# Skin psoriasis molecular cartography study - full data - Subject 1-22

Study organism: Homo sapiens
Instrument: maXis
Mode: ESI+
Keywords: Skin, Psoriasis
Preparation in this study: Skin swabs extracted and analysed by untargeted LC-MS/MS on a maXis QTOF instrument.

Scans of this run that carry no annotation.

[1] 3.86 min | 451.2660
Mass:
91.0341,121.0645,125.1005,135.1121,144.1121,146.1165,160.1221,169.0863,181.0527,189.1089,199.0533,205.0864,219.0999,223.1320,227.1169,237.1172,245.0807,245.1360,251.2028,275.1519,280.0706,293.1719,322.9754,323.1040,335.1801,346.0934,372.3045,375.2100,385.2263,393.2231,405.1983,414.9887,433.2418,449.2345,449.2647,451.2682
I(rel):
23,20,24,32,19,18,20,41,27,26,19,21,19,21,20,23,20,49,31,21,24,23,21,20,23,22,27,21,21,22,20,28,19,22,32,100

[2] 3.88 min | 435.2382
Mass:
95.0860,105.0643,123.0434,135.0798,140.0648,165.0803,177.0969,189.1198,217.0872,231.1280,233.0875,243.1147,247.1422,265.1019,266.1077,283.1263,285.1502,304.1653,305.0952,311.0337,319.1550,326.6801,328.1009,361.1920,365.1433,371.1546,375.1753,383.1416,388.1425,399.1982,399.2418,401.1878,401.2202,415.2438,417.2597,435.2378
I(rel):
44,41,35,52,39,36,36,42,39,47,56,38,31,36,39,35,36,30,39,33,42,52,39,31,38,31,34,34,37,52,36,33,39,35,30,100

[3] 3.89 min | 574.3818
Mass:
103.0728,104.0804,109.0691,123.0808,149.1114,163.0788,179.1105,184.0744,185.0953,194.0949,209.1690,220.0779,225.1050,271.0944,293.0697,305.1125,307.1542,311.0512,319.2385,349.1660,359.1847,362.2392,365.2458,367.2407,410.1230,415.7057,451.3319,455.1282,488.2865,529.6830,538.0242,539.3531,540.5218,546.8536,563.3021,574.3832
I(rel):
54,39,41,48,70,39,37,55,40,58,50,43,41,40,37,49,39,40,36,39,39,36,36,39,38,35,35,36,41,73,36,39,40,44,38,100

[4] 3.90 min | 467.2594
Mass:
125.0649,139.0666,176.0613,179.1052,225.1110,226.1173,228.1329,239.0710,243.0929,245.1336,257.0718,263.2312,267.2036,273.1538,287.1948,289.1454,291.1602,295.1972,308.0991,331.2049,335.2220,353.1034,411.1261,413.2086,415.1627,418.1208,429.2012,430.2067,431.2234,437.1409,451.2306,464.2750,465.2092,465.2423,465.2590,467.2615
I(rel):
89,56,46,50,50,52,52,50,50,45,45,49,66,49,75,48,63,62,55,47,64,47,48,50,47,69,46,100,96,45,55,47,60,97,69,77

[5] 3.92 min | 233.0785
Mass:
97.0971,111.0431,121.9542,147.1323,167.9508,187.0995,192.1473,197.1171,203.1551,212.0888,215.1367,216.1263,217.1094,218.1064,233.0791
I(rel):
35,37,4,31,24,37,47,48,41,38,39,20,30,28,100

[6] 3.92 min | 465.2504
Mass:
111.8816,114.1004,121.0449,140.0771,140.1189,187.1049,190.0943,203.0701,227.0540,227.1259,239.0896,257.2058,265.1118,267.1094,273.1671,279.1513,283.1965,288.1255,299.2104,303.0811,311.1705,319.1497,348.1786,350.1697,373.1873,387.2305,402.2025,408.2093,411.1947,413.1966,416.1599,431.2320,445.2374,463.2307,463.2632,465.2566
I(rel):
80,70,79,60,73,60,66,60,82,79,75,80,56,67,74,64,83,90,67,57,62,64,67,77,58,79,71,61,58,58,67,65,71,57,100,87

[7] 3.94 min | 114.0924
Mass:
94.0480,96.0832,114.0915
I(rel):
26,30,100

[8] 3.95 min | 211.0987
Mass:
93.0692,105.0318,149.0582,170.1272,193.1214,195.1267,196.1277
I(rel):
35,61,100,24,50,26,32

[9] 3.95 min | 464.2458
Mass:
101.0605,111.0756,129.0694,135.0822,139.0714,143.0783,163.1196,171.1010,177.0891,189.0707,194.1061,195.1045,231.1161,249.1497,267.1324,267.1681,271.0914,275.1488,284.1844,285.1001,292.7400,297.1304,309.2030,317.1749,359.1022,363.1141,395.3272,398.1584,408.2856,410.1113,427.2681,431.2279,432.2423,446.2366,447.2114,462.2473
I(rel):
55,53,47,56,36,53,69,47,56,44,37,40,38,46,55,47,53,49,57,36,42,36,49,47,43,45,44,50,36,58,40,100,58,55,38,44

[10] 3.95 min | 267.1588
Mass:
97.0619,111.0463,161.9056,165.0268,168.0721,171.0776,175.0823,181.0528,203.0929,205.0837,231.1383,245.0902,249.0900,249.1555,250.9320,264.1967,267.1548
I(rel):
26,38,4,34,37,30,17,23,42,32,30,35,38,63,31,12,100

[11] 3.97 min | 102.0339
Mass:
77.9423,79.0183,88.0239,91.0266,97.0247
I(rel):
7,100,93,58,75

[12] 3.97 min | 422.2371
Mass:
123.0765,135.0914,139.0761,161.0796,171.1010,182.0921,189.1063,192.0537,207.1014,213.1162,214.1189,227.1307,233.0786,243.1304,244.1197,245.1386,246.1495,259.1000,261.1488,263.1541,271.1667,291.1028,321.1205,333.1762,345.2103,359.2529,371.2890,375.1949,377.1381,385.2148,386.2651,387.2146,388.2054,403.2720,406.2196,407.1858
I(rel):
48,45,32,28,35,39,28,53,32,41,33,64,40,41,33,38,28,28,36,32,28,43,30,44,28,32,31,34,34,43,32,100,34,58,43,32

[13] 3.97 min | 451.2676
Mass:
121.1018,133.0681,134.0675,141.0949,177.1165,203.1071,231.1221,234.1512,243.0622,252.1712,259.0808,261.1312,268.1992,278.0947,307.0848,308.1308,309.1646,313.1165,317.1501,354.1094,361.2565,365.2310,368.2003,369.1355,369.2234,405.1945,414.2159,415.2361,416.2291,418.2554,431.2312,434.2586,449.2102,449.2498,449.2657,451.2632
I(rel):
17,18,21,15,19,17,18,15,23,25,16,34,15,22,19,23,15,15,16,15,16,15,18,16,18,19,16,17,19,18,16,21,33,27,23,100

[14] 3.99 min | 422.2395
Mass:
97.1010,123.0830,125.0938,132.9442,141.0877,153.0921,157.0909,167.0632,183.0644,183.0997,187.0940,213.0453,213.1144,214.1202,217.1432,227.1260,228.1306,231.1236,243.1252,244.1200,278.0481,295.7132,310.7989,315.0787,354.1615,359.0454,369.1772,370.1978,385.2692,387.2036,387.4065,388.2066,389.2399,390.2092,403.2336,403.2776
I(rel):
47,41,37,61,41,37,45,36,41,35,38,34,89,46,50,82,41,40,45,52,34,39,48,36,45,43,33,34,41,100,41,50,36,41,37,40

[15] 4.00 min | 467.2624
Mass:
90.9772,141.0853,141.1042,153.0576,173.1325,179.0653,179.1026,203.0644,213.1585,227.1341,230.1498,239.0928,243.1054,251.1226,261.1551,263.2055,266.1421,296.1407,300.1258,302.0921,317.0543,331.1652,345.1953,347.9858,350.1660,385.2184,391.2073,411.1907,419.2518,429.2466,431.2315,435.2727,447.2363,449.2340,465.2434,467.2674
I(rel):
27,30,25,32,26,26,24,25,22,30,21,33,31,74,25,22,22,23,26,26,22,26,22,28,24,25,24,24,24,22,38,26,22,25,37,100

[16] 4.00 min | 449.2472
Mass:
121.0492,123.0786,133.0817,140.0742,141.0901,171.0956,175.1104,189.1097,193.1167,202.1137,217.1445,227.1229,245.1421,245.1617,249.1464,259.1511,261.1165,261.1519,267.1209,277.1009,277.2101,278.9007,287.1141,309.1644,311.0302,319.1604,337.2379,348.7798,353.2530,373.2103,395.2163,412.2919,415.2236,444.1600,447.2329,449.2508
I(rel):
45,43,48,34,52,40,35,37,41,50,65,40,48,63,48,37,39,38,44,45,37,35,37,41,52,44,55,42,42,60,44,50,92,36,68,100

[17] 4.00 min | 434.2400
Mass:
97.0991,110.0576,123.1183,134.1065,139.0784,151.0695,155.0562,162.0599,177.0466,180.1336,182.1564,206.0555,221.1527,228.1246,229.1045,231.1068,242.1145,245.1328,251.1019,267.1614,291.1230,293.2161,351.1823,368.3145,371.1853,377.1880,387.1366,387.2344,388.2404,397.2542,397.2859,404.2504,417.2408,417.2718,432.2255,434.2447
I(rel):
83,53,73,70,73,63,76,57,72,53,52,77,58,71,90,100,71,62,65,71,74,58,60,66,53,53,55,78,58,57,84,57,64,62,53,72

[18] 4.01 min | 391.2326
Mass:
107.0008,111.0797,121.1017,129.0895,137.0647,142.0925,157.0862,169.0914,175.1020,187.0885,189.1122,199.0924,203.1301,207.1727,213.1164,217.1430,221.1142,224.9886,227.1377,231.1223,238.9880,239.1171,241.1626,245.1364,246.1449,247.1408,263.1441,328.2051,335.2219,347.1888,355.2096,357.1872,361.1616,373.2221,374.2263,389.2397
I(rel):
34,45,35,30,35,37,44,35,32,31,35,38,80,35,31,100,35,30,36,51,30,41,34,83,37,48,33,36,35,39,41,30,32,57,32,31

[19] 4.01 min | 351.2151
Mass:
100.0517,123.0411,141.1042,150.1107,175.0709,175.9716,180.1069,191.2004,191.2306,193.1212,210.0900,214.0416,231.0523,233.1178,253.1757,255.0105,272.0148,281.0893,281.1927,289.1859,292.1583,293.1785,295.2210,309.1432,316.1910,317.1533,331.1830,332.0120,332.2222,333.2012,333.3137,334.1017,349.1606,349.2047,351.2125
I(rel):
38,25,38,33,21,26,23,39,21,19,13,28,27,33,16,21,27,26,24,21,34,27,42,20,26,23,33,18,35,33,31,28,41,24,100

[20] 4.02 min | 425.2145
Mass:
83.0461,93.0691,101.0644,120.0822,121.1017,123.0367,123.0852,141.0923,163.1270,193.1212,193.8180,199.0991,203.1125,219.1498,221.1142,229.1370,229.1469,239.1202,255.0517,258.1694,286.1850,293.1104,293.1785,309.1292,317.0895,327.1903,333.2085,352.2223,363.2197,375.2175,388.2045,388.2793,416.2773,423.1918,423.2645,425.2154
I(rel):
25,22,35,34,22,22,32,29,26,22,28,19,25,28,25,19,22,30,27,22,20,21,20,29,19,18,29,32,33,23,28,25,26,49,30,100

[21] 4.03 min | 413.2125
Mass:
120.0865,121.1039,125.0582,137.0950,143.1043,157.0977,167.0991,177.0148,197.1366,203.1323,205.1148,210.1131,213.0742,215.1424,225.1139,231.1188,265.1764,270.1558,275.2012,283.1557,291.0414,353.1370,355.6669,363.1894,366.8774,376.2816,393.2032,393.2859,395.2122,395.2516,396.2008,397.2303,411.1824,411.2389,411.3477,413.2133
I(rel):
16,21,17,19,22,23,15,16,22,21,18,16,15,22,20,17,21,17,36,20,18,16,18,19,30,15,19,21,17,17,16,15,14,19,16,100

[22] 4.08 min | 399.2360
Mass:
93.0692,109.0630,127.1119,133.0969,139.0737,140.1236,143.1068,147.0938,149.0580,167.1121,169.0037,189.0953,209.0082,210.1219,211.1346,226.1533,230.0715,230.1529,243.1737,247.1432,313.1949,315.1811,337.2087,347.2218,355.2061,364.2247,365.1966,379.2875,381.1714,381.2025,384.2126,392.1438,397.1751,397.2198,397.3495,399.2339
I(rel):
32,39,56,48,39,41,27,42,32,42,41,37,50,29,34,37,37,34,35,36,34,42,30,33,33,29,38,38,54,28,27,35,31,30,34,100

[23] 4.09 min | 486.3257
Mass:
103.0759,109.0692,123.0456,131.0076,147.1106,149.0969,153.0946,159.1175,168.1107,189.1144,208.0809,220.1281,223.1736,225.1260,233.0742,253.1443,262.0973,263.1249,288.1661,315.2234,319.0753,328.1730,335.1821,360.9995,367.2052,376.1734,409.2581,449.2399,449.3073,451.2604,467.2699,469.2229,475.7825,483.2350,484.1444,486.3270
I(rel):
45,25,18,17,27,20,27,27,20,20,22,21,21,20,27,20,18,20,20,17,23,18,18,24,20,15,24,15,17,29,17,17,21,21,17,100

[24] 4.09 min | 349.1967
Mass:
101.0585,151.1698,154.8237,193.1268,207.1385,209.1116,226.1264,259.2055,260.0768,268.1665,276.1784,279.1963,279.2328,289.0678,291.1536,300.9116,308.1621,311.2267,313.2325,314.1725,330.1675,332.1536,333.1543,347.1779
I(rel):
73,68,100,84,75,79,51,71,57,81,44,83,54,63,86,29,75,76,81,67,84,52,54,79

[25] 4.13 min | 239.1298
Mass:
89.0609,99.0818,105.0343,111.0756,116.8562,117.0948,123.0456,128.0865,147.0938,154.9895,163.0757,164.0887,204.0856,206.1041
I(rel):
35,24,52,30,14,20,28,6,19,34,100,25,35,9

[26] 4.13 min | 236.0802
Mass:
86.0955,99.0442,110.9730,117.0518,121.0974,136.0845,139.0058,145.0515,155.0712,158.0161,174.0861,191.0137,191.1456,219.1530,227.0571,236.0814
I(rel):
56,56,55,38,32,25,54,59,47,40,41,42,32,33,47,100

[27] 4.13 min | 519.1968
Mass:
95.0338,146.1021,161.0972,165.0881,169.0657,179.1133,183.0995,192.1722,209.1203,221.0730,241.1413,243.1303,258.0770,274.0452,281.1363,283.1498,285.1202,299.1177,299.1796,306.1136,311.1531,317.0934,325.1433,343.1118,418.1334,421.2285,433.2720,444.1561,471.2060,473.2969,479.2231,481.3161,483.2657,499.3352,517.1686,519.1953
I(rel):
18,11,13,14,14,15,14,14,12,17,12,13,14,12,14,17,12,13,16,16,14,15,24,12,11,11,12,14,16,13,11,13,14,11,20,100

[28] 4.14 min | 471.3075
Mass:
85.0308,109.0609,111.0819,159.1100,163.1145,166.1216,171.1165,173.1326,195.0406,202.1053,207.1071,213.0802,223.1113,227.1649,228.1668,233.0786,233.1605,234.1299,236.0898,243.1427,261.1102,299.0971,302.1959,311.1917,314.2255,324.2093,338.1221,403.1362,411.1304,419.2845,421.2448,428.9998,435.2439,451.1085,451.2339,471.3043
I(rel):
55,41,37,34,47,42,42,47,45,50,63,40,34,43,34,72,41,51,48,53,87,38,37,40,38,41,43,35,42,36,40,37,46,45,50,100

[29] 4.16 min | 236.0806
Mass:
113.0178,113.0622,117.0561,141.0240,145.0898,163.0281,177.0414,182.0652,185.0115,206.9525,214.0621,214.0854,229.0774,236.0825
I(rel):
22,24,27,23,19,29,26,18,21,3,9,35,26,100

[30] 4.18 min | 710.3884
Mass:
178.0785,233.1334,278.1912,278.2311,279.1945
I(rel):
4,13,100,7,18

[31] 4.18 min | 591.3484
Mass:
178.0753,191.0859,192.0977,205.0999,218.1118,233.1341,278.1911,279.1937
I(rel):
6,5,4,7,8,14,100,32

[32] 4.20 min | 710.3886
Mass:
193.1048,233.1317,234.1370,278.1915,279.1942,280.1916
I(rel):
5,19,4,100,16,8

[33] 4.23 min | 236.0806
Mass:
113.0622,117.0948,133.0840,142.0244,145.0204,155.0681,156.0704,159.1100,163.0306,167.0041,173.0750,181.0687,185.0170,214.0621,214.0838,215.0842,219.1235,223.0726,229.0775,236.0808
I(rel):
18,17,12,9,7,23,11,12,11,10,17,15,15,10,18,17,21,12,18,100

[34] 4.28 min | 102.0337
Mass:
88.0209,90.5265,97.0297,98.6687,99.5295
I(rel):
91,58,100,10,12

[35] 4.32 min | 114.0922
Mass:
91.6763,114.0902
I(rel):
22,100

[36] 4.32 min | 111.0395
Mass:
88.0228,96.0072,97.0278,99.0659,106.9412,108.0212,111.0421
I(rel):
100,29,89,27,76,76,90

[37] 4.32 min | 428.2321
Mass:
93.0711,99.0442,106.0714,109.0983,121.1022,125.0933,133.1001,149.0945,151.0989,173.0986,185.1198,196.1360,205.1292,207.0613,209.1490,214.1785,225.0694,227.0810,229.1557,239.1265,258.1675,266.9828,267.1290,271.1567,307.1230,339.1207,346.0861,369.1885,377.2773,388.1387,391.2481,395.2481,395.2939,409.2742,411.2415,428.2328
I(rel):
52,75,75,64,76,75,71,60,75,82,63,59,53,75,57,58,52,92,82,67,59,61,61,51,58,54,66,87,67,80,51,82,64,55,80,100

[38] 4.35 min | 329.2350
Mass:
127.0715,133.0978,139.1112,149.0608,157.1201,173.1011,181.0607,209.1144,210.0642,213.0540,215.0579,225.1588,227.0629,229.1586,243.0651,247.0859,247.9679,251.0893,251.1649,252.1047,252.2309,267.1126,269.1667,273.1440,285.1167,288.1626,293.1685,293.2127,294.2280,295.1596,295.1938,308.7660,311.2026,312.1812,313.1479,327.2264
I(rel):
34,34,49,100,52,53,11,36,39,13,42,46,10,37,34,39,25,30,29,41,21,36,38,50,47,52,44,43,38,40,30,25,53,36,37,44

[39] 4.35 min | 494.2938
Mass:
111.0756,152.0828,153.0920,179.1105,183.0644,189.1158,190.9477,192.1418,199.1290,205.1149,205.1376,207.1327,211.1345,213.1439,226.1592,269.1700,271.0999,284.1541,287.1545,292.1686,295.0879,298.1659,309.1826,327.0898,379.0744,382.1111,394.2289,406.0951,435.2270,439.3175,458.2579,473.2447,475.2448,475.9905,491.2475,494.2878
I(rel):
40,64,44,67,50,59,46,39,62,65,43,43,56,59,47,56,53,44,45,59,44,46,43,46,50,42,41,50,40,43,44,100,48,70,41,42

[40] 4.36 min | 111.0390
Mass:
87.0065,88.0060,99.0126,100.0339
I(rel):
100,80,91,93
